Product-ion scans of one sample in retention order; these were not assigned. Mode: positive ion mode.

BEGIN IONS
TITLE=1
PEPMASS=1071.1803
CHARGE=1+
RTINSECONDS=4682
1054.1624 999
1053.0316 264
1036.1979 84
1013.0162 43
1051.7916 39
267.3106 29
743.7307 28
370.4158 27
559.6814 24
580.2431 21
1041.5039 21
328.3482 21
996.9716 20
715.8369 20
END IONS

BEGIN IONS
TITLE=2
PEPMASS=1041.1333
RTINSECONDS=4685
1024.2684 999
1023.2491 599
1006.3123 312
943.2928 164
883.4811 61
814.0191 58
981.4488 55
1005.5582 54
997.4642 54
1011.3818 46
284.3477 41
995.2510 36
646.0822 36
926.4972 33
575.7263 30
957.5104 29
453.4449 28
477.5613 28
1025.0270 27
885.1878 25
954.1349 24
939.2796 24
END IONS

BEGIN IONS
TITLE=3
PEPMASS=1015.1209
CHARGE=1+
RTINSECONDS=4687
998.2494 999
997.2974 560
659.7096 166
356.3116 134
759.6706 132
687.6970 132
980.3185 127
977.2513 120
944.8280 110
979.2888 109
653.0230 105
881.8572 100
364.4235 94
685.6857 85
956.9478 80
800.0478 79
590.7498 64
959.6446 62
861.1276 62
297.1508 59
818.2921 51
819.1185 50
END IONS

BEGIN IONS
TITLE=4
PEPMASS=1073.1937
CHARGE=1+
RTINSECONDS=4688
1056.2444 999
1055.4301 642
1029.2069 67
225.2810 58
284.3389 49
930.4694 47
1013.2297 46
1000.0328 45
1010.4122 43
792.7429 38
1024.1194 37
1003.4803 35
225.9720 34
774.3718 32
1052.4449 29
775.0771 28
838.0834 28
1039.2274 27
343.7971 25
672.5323 25
775.7461 25
613.8337 24
END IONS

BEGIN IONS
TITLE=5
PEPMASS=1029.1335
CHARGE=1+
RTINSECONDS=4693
1012.1789 999
1011.5337 388
1010.7063 111
211.2324 48
1009.6356 44
323.1312 27
642.7939 27
983.0461 25
911.2496 23
225.1716 23
END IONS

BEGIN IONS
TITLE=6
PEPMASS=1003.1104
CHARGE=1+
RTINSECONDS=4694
986.2130 999
985.3841 727
539.6922 93
672.4651 87
494.6970 86
960.9219 85
351.4111 84
679.8501 81
607.7263 78
841.7235 77
563.5125 77
548.8713 71
945.0853 64
984.3022 63
676.7984 62
914.3679 57
957.3688 55
917.0391 55
844.8464 54
505.4379 53
594.8702 51
340.3585 50
END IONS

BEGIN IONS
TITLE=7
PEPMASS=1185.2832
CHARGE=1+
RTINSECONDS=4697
1168.2822 999
1167.3655 566
1150.2960 365
885.8982 327
1109.3409 183
1079.7211 142
1014.6000 126
282.2810 122
1126.8567 111
1132.4525 87
1055.0544 83
536.4948 82
1067.3873 80
939.1121 80
1129.4331 73
1111.3621 72
581.8557 68
638.7074 67
1087.3732 66
590.7294 65
609.5884 60
723.6847 59
END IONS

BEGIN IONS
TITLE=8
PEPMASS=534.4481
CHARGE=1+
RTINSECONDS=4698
474.8692 999
372.8445 277
415.8589 272
390.8553 229
475.8672 207
288.9076 190
296.3299 143
318.9187 140
300.9081 134
488.3037 134
347.9218 124
229.0979 112
339.2684 111
382.2659 105
290.7943 103
END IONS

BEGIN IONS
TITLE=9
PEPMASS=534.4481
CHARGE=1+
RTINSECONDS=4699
474.0156 999
474.9520 467
517.4702 463
516.5596 327
518.4779 250
494.0392 172
498.8061 155
475.9986 130
255.2420 125
235.2550 104
416.0379 98
492.9511 95
306.2644 90
477.7048 89
492.3444 73
439.3733 72
435.3823 66
447.5405 65
491.5297 63
384.3547 63
429.5228 57
371.4192 57
END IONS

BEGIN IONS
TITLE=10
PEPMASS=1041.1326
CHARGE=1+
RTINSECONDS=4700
1026.3168 999
1025.1053 474
1008.3064 239
225.1824 56
699.1421 54
1005.4558 51
715.7505 50
280.2667 48
945.2725 46
829.1834 44
901.8458 42
1033.8363 41
990.0268 35
802.6743 35
1022.5817 33
379.7380 33
995.5508 33
687.8542 32
743.0870 31
634.9295 31
958.3597 31
999.3422 30
END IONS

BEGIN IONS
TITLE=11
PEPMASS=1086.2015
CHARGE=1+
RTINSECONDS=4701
1070.2688 999
1069.2971 444
1071.2916 256
1032.7068 188
1067.7548 185
1029.0469 180
854.8694 173
871.1153 159
803.8315 119
749.8373 107
680.8170 100
1051.5287 100
824.2319 98
989.0863 97
829.8547 97
534.4712 92
344.2469 91
989.7668 88
481.4067 87
901.4629 85
773.0077 82
1026.9370 79
END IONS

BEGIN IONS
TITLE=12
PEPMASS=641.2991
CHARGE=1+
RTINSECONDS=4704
624.3429 999
267.2753 584
340.0945 235
623.6224 158
524.6169 152
622.7769 126
407.2614 36
585.4222 29
529.3982 26
397.2789 25
583.3981 25
566.5722 25
605.7771 23
606.4949 23
547.3475 21
END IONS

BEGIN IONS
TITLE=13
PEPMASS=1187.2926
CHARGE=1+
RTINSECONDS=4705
1169.5422 999
1170.5063 195
1185.6597 154
1152.3455 132
1046.5084 104
918.7602 86
1021.2244 78
808.9365 78
612.6141 76
1127.0884 68
1117.3003 59
1131.5011 52
1090.5830 51
930.0312 51
850.8195 45
1111.3772 43
624.6731 42
1168.5334 42
1019.5483 41
689.9645 40
563.6802 38
1075.4572 38
END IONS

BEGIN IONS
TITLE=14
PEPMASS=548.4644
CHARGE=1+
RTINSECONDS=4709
490.4487 999
530.4632 939
531.5062 908
532.3979 315
399.3131 239
540.4838 209
491.4530 178
436.4659 170
539.5869 162
487.3306 159
521.5576 154
488.3185 145
179.1105 141
519.5175 139
418.4188 137
180.1519 133
486.4715 126
492.6719 110
502.5569 105
394.3824 104
541.1336 102
505.2131 97
END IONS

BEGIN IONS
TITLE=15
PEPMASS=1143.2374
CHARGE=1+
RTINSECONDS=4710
1126.2792 999
1125.1592 50
1090.2091 27
1108.0902 22
END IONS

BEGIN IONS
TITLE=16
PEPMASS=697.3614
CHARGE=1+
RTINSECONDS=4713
323.3133 999
680.4617 621
679.5551 388
580.7557 275
340.1090 175
639.6086 94
552.6312 59
311.3836 58
637.5757 45
665.5480 45
328.3078 36
688.1116 36
661.4830 36
677.6129 30
573.7108 27
395.2719 23
312.2696 23
621.5336 22
652.4621 21
243.1100 20
END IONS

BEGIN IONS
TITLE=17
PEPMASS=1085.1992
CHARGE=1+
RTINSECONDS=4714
1068.2749 999
1067.2667 815
300.3292 132
1049.4414 127
356.3676 116
1050.2727 92
1024.7839 89
831.7097 87
985.5159 83
873.0796 76
605.6979 73
467.1736 71
1041.2200 69
349.2628 66
575.5074 62
913.9822 59
1028.2164 55
1001.0430 55
731.8606 52
647.6287 52
253.2616 50
553.3497 50
END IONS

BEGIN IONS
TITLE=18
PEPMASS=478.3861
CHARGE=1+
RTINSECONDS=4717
460.5137 999
461.3430 774
418.9533 349
168.0786 322
421.3131 258
292.2541 176
352.4353 170
326.3705 164
450.2562 161
462.4099 158
194.2428 154
242.0694 141
420.4572 129
405.3519 125
416.4419 119
170.0816 117
390.4712 117
444.4291 110
447.5115 108
279.2406 105
167.0848 97
227.0816 86
END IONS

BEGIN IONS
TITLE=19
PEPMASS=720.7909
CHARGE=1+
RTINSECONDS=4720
566.7316 999
632.8267 273
633.8682 101
594.8369 53
339.3913 40
650.8859 36
576.7575 28
184.1045 23
END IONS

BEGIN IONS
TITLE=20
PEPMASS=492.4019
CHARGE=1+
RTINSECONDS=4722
447.4454 999
474.6773 941
475.4273 860
434.4039 476
476.3080 326
325.3616 317
380.1431 262
419.2733 197
450.5162 165
448.3503 160
178.1886 158
422.4809 146
350.4052 136
168.9771 130
175.0829 128
371.4489 127
264.2331 118
433.4536 118
253.0297 116
282.3275 112
209.2641 105
435.6522 95
END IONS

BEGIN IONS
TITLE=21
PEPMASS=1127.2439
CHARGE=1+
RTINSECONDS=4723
1110.3528 999
1109.3251 874
1092.3683 752
1091.3458 155
902.1064 91
1069.3186 83
1107.4365 80
1074.4434 79
1093.1840 79
1029.2286 60
832.1920 55
977.9991 51
955.2859 50
1085.3094 49
747.0358 48
577.6104 46
791.1334 45
1068.3093 45
613.8629 39
1097.4204 39
914.2209 38
589.6771 37
END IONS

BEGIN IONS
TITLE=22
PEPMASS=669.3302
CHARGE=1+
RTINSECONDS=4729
652.1492 999
295.3013 644
552.7408 230
340.1161 156
650.6652 66
277.2864 61
550.7763 34
283.2972 34
611.4866 29
660.4394 22
END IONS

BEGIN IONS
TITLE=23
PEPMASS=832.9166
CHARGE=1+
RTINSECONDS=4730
184.0725 999
300.3247 262
338.3763 133
124.9991 61
832.9136 53
282.3138 26
END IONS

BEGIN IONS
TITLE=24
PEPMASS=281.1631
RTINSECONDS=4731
150.0262 999
149.0228 639
151.0275 595
246.2330 173
END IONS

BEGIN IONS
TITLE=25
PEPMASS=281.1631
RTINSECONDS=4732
207.1289 999
206.1604 485
263.3102 216
149.1090 123
150.1514 122
264.3131 109
151.0490 101
182.1434 49
239.2244 40
246.2468 33
254.2487 33
END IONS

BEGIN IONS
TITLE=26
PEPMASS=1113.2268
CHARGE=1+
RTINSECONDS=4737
1096.2460 999
1095.2186 286
370.3542 97
1078.3009 94
1094.0759 69
267.3339 57
225.1692 47
1054.4677 41
1081.8134 37
295.2839 35
1076.8412 33
265.2483 33
774.0854 32
239.2117 30
314.3856 29
1096.8584 29
704.7552 27
857.1261 27
1055.2500 26
894.2589 26
551.7533 22
758.0255 21
END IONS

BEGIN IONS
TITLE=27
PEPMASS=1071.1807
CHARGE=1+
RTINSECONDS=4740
1054.2114 999
1053.4563 366
1052.3292 122
1050.8146 31
253.3097 31
950.3850 25
223.2593 25
281.2970 24
595.5269 23
END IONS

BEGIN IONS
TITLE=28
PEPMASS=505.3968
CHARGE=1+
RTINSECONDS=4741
487.4224 999
488.5163 968
497.0933 559
446.2085 396
375.4569 277
393.4600 252
445.2988 218
500.2366 201
377.4649 187
469.4400 163
151.1012 163
470.7142 141
146.9958 132
283.0888 131
209.1584 123
194.9959 122
364.4195 121
460.4053 119
128.9898 116
343.0369 116
193.0639 114
461.6524 113
END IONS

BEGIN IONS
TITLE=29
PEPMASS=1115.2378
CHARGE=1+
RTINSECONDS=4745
1098.2744 999
1097.2821 379
831.8483 42
324.7863 42
491.5012 38
1008.5571 35
961.1019 35
1027.5426 35
266.2642 34
606.7769 31
937.1847 31
930.0984 29
1034.2349 29
1007.1595 29
1113.1301 27
670.7442 24
618.6729 24
252.9465 23
372.4282 22
842.8453 22
1099.0934 21
371.7121 20
END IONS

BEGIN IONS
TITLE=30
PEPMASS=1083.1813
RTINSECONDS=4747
1066.2682 999
1065.1949 487
1048.2560 241
985.2411 231
1047.3062 110
1039.4280 59
1025.0619 59
724.6747 57
1051.9650 55
1010.1786 47
814.6689 40
1029.6115 39
1023.5590 38
578.6488 37
824.0007 36
617.6691 34
903.7927 33
936.1943 31
820.4573 31
633.2862 31
841.8478 30
877.4620 30
END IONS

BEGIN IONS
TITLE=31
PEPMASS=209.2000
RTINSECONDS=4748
149.0758 999
191.0937 776
167.0459 523
END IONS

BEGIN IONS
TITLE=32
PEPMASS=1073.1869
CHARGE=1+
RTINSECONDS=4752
1056.2042 999
1055.4191 417
1034.3644 86
951.5249 77
985.2791 77
606.7611 73
543.5092 73
1030.5504 69
1018.9700 58
1033.0912 57
1007.6375 48
690.9492 44
761.7239 41
536.6362 41
854.1357 41
1056.9272 40
487.3584 37
451.2626 36
1028.5476 32
890.0532 32
672.8246 31
969.8225 29
END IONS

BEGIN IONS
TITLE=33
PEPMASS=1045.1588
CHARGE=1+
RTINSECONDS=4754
1028.3717 999
1045.1523 723
1027.5067 680
1009.2956 147
872.9899 118
622.7411 113
731.6921 96
834.1904 95
538.9421 91
635.2595 89
976.3419 80
716.7716 80
789.1218 79
748.2427 74
226.2424 73
590.9490 72
780.7193 69
587.4323 67
689.9411 60
422.1878 58
455.4442 57
717.9304 56
END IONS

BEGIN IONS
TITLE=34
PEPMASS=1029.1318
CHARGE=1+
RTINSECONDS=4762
1012.2876 999
1011.3809 187
END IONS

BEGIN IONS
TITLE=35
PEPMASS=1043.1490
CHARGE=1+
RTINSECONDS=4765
1026.2274 999
1025.2673 441
680.5798 56
943.7379 54
924.6887 37
790.8486 36
816.0341 36
1005.6705 35
986.9211 34
715.9248 30
1010.1095 29
1007.0906 28
534.7226 26
760.0466 25
675.8245 24
606.6234 22
723.1222 20
END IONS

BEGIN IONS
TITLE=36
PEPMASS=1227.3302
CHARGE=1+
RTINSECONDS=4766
1210.5088 999
1227.3251 835
1209.7698 626
1174.4237 133
1211.5861 90
1192.4497 80
1179.4718 33
1071.9662 31
610.7050 30
1181.4667 30
1083.3185 30
819.9679 28
1169.6978 27
921.5134 27
739.2679 23
1000.2856 22
902.1014 22
569.5976 21
1098.3347 20
END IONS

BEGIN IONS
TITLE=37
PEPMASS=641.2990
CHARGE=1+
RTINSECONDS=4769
624.3618 999
267.2288 527
623.6723 247
339.9867 182
524.6796 74
622.7817 53
497.5405 42
350.2885 32
267.8889 29
580.8735 28
499.2827 27
438.7406 26
607.4858 26
581.6713 24
614.2835 24
554.9480 23
621.3394 22
515.6611 21
475.0378 21
END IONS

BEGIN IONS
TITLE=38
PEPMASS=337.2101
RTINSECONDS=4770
319.3734 999
320.2273 287
137.0378 187
277.2553 165
175.1637 138
291.1092 108
283.1656 89
253.2831 81
237.2162 78
141.1562 78
289.2299 67
225.0276 65
191.2170 56
261.3106 51
167.1468 47
276.0295 46
235.2573 44
195.2487 44
157.1775 42
121.0776 41
273.2090 41
245.1379 33
END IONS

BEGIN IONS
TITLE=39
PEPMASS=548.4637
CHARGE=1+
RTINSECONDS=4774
490.4499 999
530.5678 777
531.3661 718
475.5484 334
532.3541 268
213.1474 212
491.4447 171
541.0270 170
507.4796 159
540.1990 152
313.3793 146
237.2321 132
437.1563 131
414.3700 131
408.9080 130
274.1933 122
488.3556 121
519.6808 113
169.1955 108
487.5043 105
292.2029 101
265.2715 101
END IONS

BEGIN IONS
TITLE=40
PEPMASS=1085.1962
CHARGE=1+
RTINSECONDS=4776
1068.3362 999
1067.3105 634
832.8206 149
1050.2961 104
1069.0446 81
972.4324 71
717.6029 56
990.4562 52
371.3624 49
634.9521 48
815.9125 47
1025.4712 44
505.2098 43
966.1023 40
830.0375 40
735.0324 36
1023.7477 36
1083.5985 35
843.6158 34
986.2175 32
534.6509 32
491.5524 29
END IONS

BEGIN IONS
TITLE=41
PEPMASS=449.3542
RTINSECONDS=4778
141.1413 999
290.2030 908
291.2011 906
142.1570 735
85.1194 446
289.0785 393
308.2073 327
309.3036 303
431.3982 267
149.0315 65
432.3349 57
83.0801 50
307.0477 48
178.9322 41
389.2907 38
151.1088 28
393.2608 28
364.1687 27
149.9511 26
337.2477 22
391.2159 21
END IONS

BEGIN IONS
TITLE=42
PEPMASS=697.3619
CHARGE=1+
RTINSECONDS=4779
323.3356 999
680.3382 978
580.7090 386
679.6282 381
339.9840 225
305.3273 190
311.3390 134
678.5997 50
634.5425 47
637.5038 43
639.5732 40
552.6924 37
599.7217 33
677.4171 31
566.7501 26
421.0124 25
655.7180 22
415.3671 22
END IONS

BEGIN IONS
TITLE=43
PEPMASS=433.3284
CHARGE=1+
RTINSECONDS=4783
275.0768 999
289.1215 873
141.0895 694
127.0836 671
85.0903 473
307.1697 259
293.2426 252
149.0284 236
320.9221 127
416.3515 123
415.3098 66
322.9430 43
167.1847 28
287.2833 27
END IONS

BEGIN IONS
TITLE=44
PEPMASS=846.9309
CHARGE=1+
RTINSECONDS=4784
356.3870 999
846.9310 528
184.0724 208
338.3759 51
590.6552 34
300.3274 25
END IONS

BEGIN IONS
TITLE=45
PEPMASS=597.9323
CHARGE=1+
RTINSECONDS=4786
581.5330 999
580.6353 901
537.7378 893
579.6915 712
540.5378 530
551.1584 526
528.6981 397
504.4634 342
485.3829 329
552.4041 301
525.1442 250
357.3254 232
455.9997 229
589.4915 217
309.2860 185
355.3554 168
308.2632 162
510.1743 155
563.7057 152
534.4020 143
370.8633 141
478.8589 139
END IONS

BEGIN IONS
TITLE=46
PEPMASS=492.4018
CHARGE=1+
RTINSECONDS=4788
474.4269 999
447.4977 708
475.3455 333
434.3074 207
446.7913 201
320.1001 127
405.4185 123
432.4394 108
307.2534 104
393.4211 104
338.3349 77
168.1421 76
456.3027 74
406.9582 70
263.0636 69
325.3790 69
343.1615 65
373.3090 56
279.2756 53
428.1364 51
416.3697 47
367.2916 46
END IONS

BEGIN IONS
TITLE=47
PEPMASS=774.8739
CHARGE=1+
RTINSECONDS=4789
774.8754 999
774.5781 7
775.2277 6
775.1606 6
775.0964 6
775.2930 6
774.5089 6
774.4460 5
774.6299 5
775.3591 5
774.3819 5
END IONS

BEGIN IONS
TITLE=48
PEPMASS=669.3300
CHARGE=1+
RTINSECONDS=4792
652.1918 999
552.5955 301
340.0972 199
277.2212 129
650.6450 117
660.4838 41
538.6259 32
465.3646 31
609.6232 30
634.3594 24
350.1250 23
611.0443 21
END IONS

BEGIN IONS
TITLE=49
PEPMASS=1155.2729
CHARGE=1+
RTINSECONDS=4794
1138.4391 999
1137.4216 392
1119.6149 175
608.1444 164
223.2804 142
1093.8513 128
933.2925 108
881.7435 106
812.1225 95
1021.5234 94
661.8648 90
1074.2488 79
577.2018 79
931.1117 71
1109.7704 65
1112.0378 56
967.1561 44
443.4752 44
1069.9529 44
1010.3570 42
644.9480 31
506.6012 30
END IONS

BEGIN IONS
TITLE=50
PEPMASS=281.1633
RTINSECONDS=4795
150.0261 999
151.0273 883
149.0225 858
264.2361 160
241.9872 154
157.0871 154
250.0728 150
130.9208 145
107.0789 140
261.1348 125
216.1545 122
115.0577 118
END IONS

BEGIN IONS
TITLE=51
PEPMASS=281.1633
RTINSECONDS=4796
207.0756 999
206.0855 390
205.1711 183
263.2553 151
151.0741 129
150.0745 96
149.1232 80
221.2568 29
182.1723 22
235.1395 20
END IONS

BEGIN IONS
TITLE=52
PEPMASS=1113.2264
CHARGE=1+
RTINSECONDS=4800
1096.3372 999
1095.6016 462
1094.6917 124
253.1914 61
239.2980 61
987.0273 52
356.4341 52
211.1913 46
1093.6509 45
265.0627 41
365.1325 41
605.4984 41
1053.8745 39
647.4821 39
300.2129 32
407.4710 32
875.6509 31
321.3629 31
927.8626 30
482.5889 30
641.6053 29
421.2532 29
END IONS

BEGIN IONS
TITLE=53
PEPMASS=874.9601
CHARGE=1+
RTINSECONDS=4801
300.3247 999
874.9636 420
184.0723 273
338.3769 200
328.3547 35
562.6199 27
282.3137 23
END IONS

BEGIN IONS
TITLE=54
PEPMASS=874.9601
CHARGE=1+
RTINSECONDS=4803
300.3560 999
858.0013 48
575.6332 37
689.8281 33
721.0312 29
328.3413 27
601.6855 25
857.0820 24
603.7292 22
577.5078 21
426.4964 21
END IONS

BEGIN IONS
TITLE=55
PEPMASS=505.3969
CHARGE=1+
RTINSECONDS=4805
487.3679 999
489.2175 243
444.9601 192
488.4402 185
497.0033 166
277.7752 142
470.4440 116
288.1812 87
372.4030 84
253.0904 83
151.1348 83
152.9782 82
443.4326 81
367.0725 72
181.2346 69
449.4062 65
451.2692 65
237.2675 63
347.3393 59
126.0166 56
389.3489 54
344.9264 51
END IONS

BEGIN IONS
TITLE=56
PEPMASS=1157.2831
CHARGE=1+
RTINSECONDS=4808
1157.2828 999
1140.2177 269
859.9659 80
1117.2623 77
1106.2744 73
822.9394 71
872.2803 60
1115.4895 57
1139.1971 55
873.8173 50
1080.9181 46
1097.0415 38
1041.8688 36
875.8094 36
485.2275 34
918.1039 33
1096.3065 33
897.8365 31
904.9926 28
905.9370 26
445.8523 24
1148.3462 22
END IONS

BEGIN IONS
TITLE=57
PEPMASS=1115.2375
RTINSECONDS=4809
1098.2615 999
1097.2617 192
677.9403 120
863.6735 87
824.1584 77
933.1033 65
366.6636 65
318.2371 64
833.9326 61
627.4885 59
391.4195 59
1076.7162 51
338.3970 50
994.2862 48
1094.7831 45
809.1536 43
756.2811 43
1072.2175 42
1055.0046 42
878.7735 41
1095.8444 40
862.9391 39
END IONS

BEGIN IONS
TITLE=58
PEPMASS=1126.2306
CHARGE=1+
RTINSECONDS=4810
1110.3923 999
1109.5569 576
1092.2236 226
1085.1477 210
1074.3660 128
977.0575 112
811.6731 93
928.8021 87
926.9440 83
1067.7988 81
1101.0450 81
562.5333 79
840.6616 71
939.8821 69
375.3808 61
966.2260 59
511.5293 58
781.8165 57
823.7360 57
805.7220 53
860.3884 51
1091.1348 48
END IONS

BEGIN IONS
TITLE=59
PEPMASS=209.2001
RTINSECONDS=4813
149.0071 999
191.0139 891
167.0128 540
152.9549 27
END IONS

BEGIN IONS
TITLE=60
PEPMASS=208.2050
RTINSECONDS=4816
208.2052 999
100.1115 8
END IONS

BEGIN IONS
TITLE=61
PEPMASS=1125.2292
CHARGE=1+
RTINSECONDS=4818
1108.2787 999
1107.1636 278
1090.3167 85
868.8370 77
1079.2015 70
1031.4535 69
1019.8992 56
435.3513 56
1067.4486 53
1089.1956 53
927.3563 52
292.3073 47
926.4221 46
649.4886 40
937.0820 40
896.1000 37
841.5926 34
1027.2928 32
1094.3726 32
599.8345 32
655.7056 30
1026.3630 30
END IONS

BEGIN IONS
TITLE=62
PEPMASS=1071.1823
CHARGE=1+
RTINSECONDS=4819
1054.3011 999
1053.2462 108
1012.1385 36
1039.4756 36
370.2851 28
1017.0805 26
950.3717 24
1024.2762 22
900.1144 21
END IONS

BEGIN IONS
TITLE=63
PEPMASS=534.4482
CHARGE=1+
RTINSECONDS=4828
517.4395 999
516.4169 779
518.5470 762
506.4720 499
474.2158 401
492.9735 381
498.5802 337
270.1711 271
473.3524 271
236.1397 271
476.7920 265
255.2186 245
474.9629 239
494.0238 198
377.3320 195
348.8284 168
271.1828 165
490.2597 152
437.2660 150
384.2505 128
263.2340 125
END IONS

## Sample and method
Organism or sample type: Homo sapiens
Mass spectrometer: LTQ Orbitrap Velos
Method: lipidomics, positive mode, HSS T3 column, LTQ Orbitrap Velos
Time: 12 h
Extract: MPLEx chloroform phase (lipids)
Treatment: mock infection
Material: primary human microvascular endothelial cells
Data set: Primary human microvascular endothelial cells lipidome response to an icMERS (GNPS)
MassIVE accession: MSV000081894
